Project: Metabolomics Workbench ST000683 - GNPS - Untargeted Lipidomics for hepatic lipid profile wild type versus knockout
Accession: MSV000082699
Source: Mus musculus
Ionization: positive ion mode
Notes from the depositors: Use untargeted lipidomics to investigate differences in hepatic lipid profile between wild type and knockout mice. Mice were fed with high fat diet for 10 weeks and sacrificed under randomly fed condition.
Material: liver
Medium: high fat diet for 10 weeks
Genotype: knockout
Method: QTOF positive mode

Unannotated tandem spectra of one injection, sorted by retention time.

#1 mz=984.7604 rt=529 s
Big peaks, >50%: 984.762
Small peaks, <15%: 621.486 / 623.499 / 639.497 / 647.504 / 693.497 / 810.609 / 949.738 / 967.727 / 967.801

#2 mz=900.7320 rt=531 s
Big peaks, >50%: 900.743
Small peaks, <15%: 573.492 / 575.511 / 601.522 / 603.458 / 603.538 / 605.481 / 627.456 / 865.721 / 883.731

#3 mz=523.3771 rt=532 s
Big peaks, >50%: 523.381
Mid-size peaks, 15-50%: 197.082 / 505.371
Small peaks, <15%: 145.096 / 149.133 / 237.117 / 251.117 / 283.051 / 326.993 / 446.128

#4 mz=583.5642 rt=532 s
Big peaks, >50%: 313.273 / 565.551 / 583.564
Mid-size peaks, 15-50%: 566.558
Small peaks, <15%: 85.103 / 285.231 / 285.250 / 341.295 / 341.313 / 548.463

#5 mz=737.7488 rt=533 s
Big peaks, >50%: 737.752
Mid-size peaks, 15-50%: 88.113 / 632.633
Small peaks, <15%: 264.267 / 282.275 / 614.614 / 650.644 / 720.533

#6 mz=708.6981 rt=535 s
Big peaks, >50%: 708.694
Mid-size peaks, 15-50%: 59.063 / 409.332 / 411.347 / 435.349 / 575.504 / 603.535
Small peaks, <15%: 407.314 / 437.364 / 632.635

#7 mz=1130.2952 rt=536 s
Big peaks, >50%: 1130.299
Mid-size peaks, 15-50%: 371.101
Small peaks, <15%: 267.000 / 281.051 / 341.020 / 355.071 / 429.088 / 445.120 / 503.110 / 519.138

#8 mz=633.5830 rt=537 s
Big peaks, >50%: 264.268 / 265.272
Mid-size peaks, 15-50%: 615.624
Small peaks, <15%: 252.268 / 253.270 / 282.280 / 283.283 / 369.393 / 603.628

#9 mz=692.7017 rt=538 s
Big peaks, >50%: 692.702
Mid-size peaks, 15-50%: 413.266 / 414.269 / 577.519
Small peaks, <15%: 59.064 / 301.141 / 657.592 / 674.631 / 675.476 / 675.579

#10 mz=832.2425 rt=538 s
Big peaks, >50%: 832.241
Mid-size peaks, 15-50%: 355.070
Small peaks, <15%: 184.072 / 221.083 / 281.051 / 341.017 / 415.036 / 429.088 / 503.109 / 601.517

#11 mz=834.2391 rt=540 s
Big peaks, >50%: 834.239
Mid-size peaks, 15-50%: 184.073 / 577.518
Small peaks, <15%: 355.070 / 357.067 / 561.454 / 563.471 / 589.487 / 799.679 / 817.683

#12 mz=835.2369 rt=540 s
Big peaks, >50%: 835.239
Mid-size peaks, 15-50%: 184.072
Small peaks, <15%: 355.070 / 356.072 / 357.072 / 562.455 / 577.521 / 578.524 / 800.679 / 818.702

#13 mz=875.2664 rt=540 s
Big peaks, >50%: 575.502 / 576.510 / 577.519 / 578.524 / 601.522 / 602.519 / 840.716 / 875.270
Mid-size peaks, 15-50%: 858.696 / 858.750

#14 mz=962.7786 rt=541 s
Big peaks, >50%: 962.766
Mid-size peaks, 15-50%: 601.522 / 927.748
Small peaks, <15%: 599.501 / 621.493 / 623.505 / 625.517 / 647.507 / 671.503 / 945.750

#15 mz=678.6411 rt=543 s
Big peaks, >50%: 643.603 / 661.607 / 678.643
Mid-size peaks, 15-50%: 337.275
Small peaks, <15%: 263.236 / 339.291 / 393.328 / 618.165 / 660.664 / 661.453

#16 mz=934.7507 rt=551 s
Big peaks, >50%: 934.757
Mid-size peaks, 15-50%: 573.487 / 917.727
Small peaks, <15%: 575.504 / 589.478 / 605.549 / 623.500 / 639.495 / 661.481 / 899.732

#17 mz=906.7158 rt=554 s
Big peaks, >50%: 577.519 / 589.482 / 615.498 / 855.744 / 871.741
Mid-size peaks, 15-50%: 599.502 / 605.477 / 633.507 / 853.730 / 888.761

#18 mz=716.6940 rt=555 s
Big peaks, >50%: 716.688
Mid-size peaks, 15-50%: 59.063
Small peaks, <15%: 165.090 / 575.504 / 601.517 / 680.612 / 698.617 / 699.538 / 699.584 / 699.619

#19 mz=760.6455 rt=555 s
Big peaks, >50%: 184.073 / 577.518
Mid-size peaks, 15-50%: 487.378
Small peaks, <15%: 439.375 / 461.363 / 549.488 / 575.498 / 742.701 / 743.617

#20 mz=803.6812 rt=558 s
Big peaks, >50%: 413.265 / 576.506
Mid-size peaks, 15-50%: 184.072 / 529.384 / 530.393 / 575.505 / 604.538 / 786.632
Small peaks, <15%: 506.392 / 578.514

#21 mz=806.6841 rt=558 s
Big peaks, >50%: 184.073 / 575.502 / 806.687
Mid-size peaks, 15-50%: 577.517
Small peaks, <15%: 533.417 / 549.488 / 603.539 / 747.493 / 789.651

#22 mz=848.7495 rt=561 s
Big peaks, >50%: 830.738 / 848.756
Mid-size peaks, 15-50%: 264.268 / 502.496 / 575.503
Small peaks, <15%: 520.509 / 549.486 / 551.504 / 577.518 / 761.588

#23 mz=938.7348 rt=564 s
Big peaks, >50%: 575.504 / 577.516 / 903.744 / 921.753
Mid-size peaks, 15-50%: 576.507 / 617.513 / 625.518 / 639.497 / 641.515 / 665.512

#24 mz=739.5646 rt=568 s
Big peaks, >50%: 465.393 / 466.395 / 550.491 / 578.520
Mid-size peaks, 15-50%: 439.375 / 440.381 / 468.412 / 494.425 / 549.486 / 577.521

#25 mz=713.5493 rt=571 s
Big peaks, >50%: 713.546
Small peaks, <15%: 197.081 / 237.114 / 439.372 / 440.375 / 468.415 / 496.431 / 517.474 / 631.496 / 681.523

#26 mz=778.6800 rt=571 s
Big peaks, >50%: 778.673
Mid-size peaks, 15-50%: 577.501 / 743.625 / 760.741
Small peaks, <15%: 221.049 / 265.273 / 473.328 / 504.505 / 505.416 / 576.508

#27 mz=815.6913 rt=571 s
Big peaks, >50%: 815.691
Small peaks, <15%: 518.427 / 544.443 / 547.470 / 548.475 / 570.458 / 574.489 / 575.502 / 576.504 / 798.663

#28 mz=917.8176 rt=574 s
Big peaks, >50%: 597.488 / 598.492 / 618.518 / 900.738
Mid-size peaks, 15-50%: 596.477 / 604.538 / 617.515 / 620.477 / 621.489 / 622.491

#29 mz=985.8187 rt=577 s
Big peaks, >50%: 88.113 / 283.052 / 432.087 / 624.503 / 625.527 / 626.511 / 640.496 / 968.704
Mid-size peaks, 15-50%: 625.493 / 900.792

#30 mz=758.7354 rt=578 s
Big peaks, >50%: 184.073 / 758.737
Mid-size peaks, 15-50%: 264.268 / 502.496
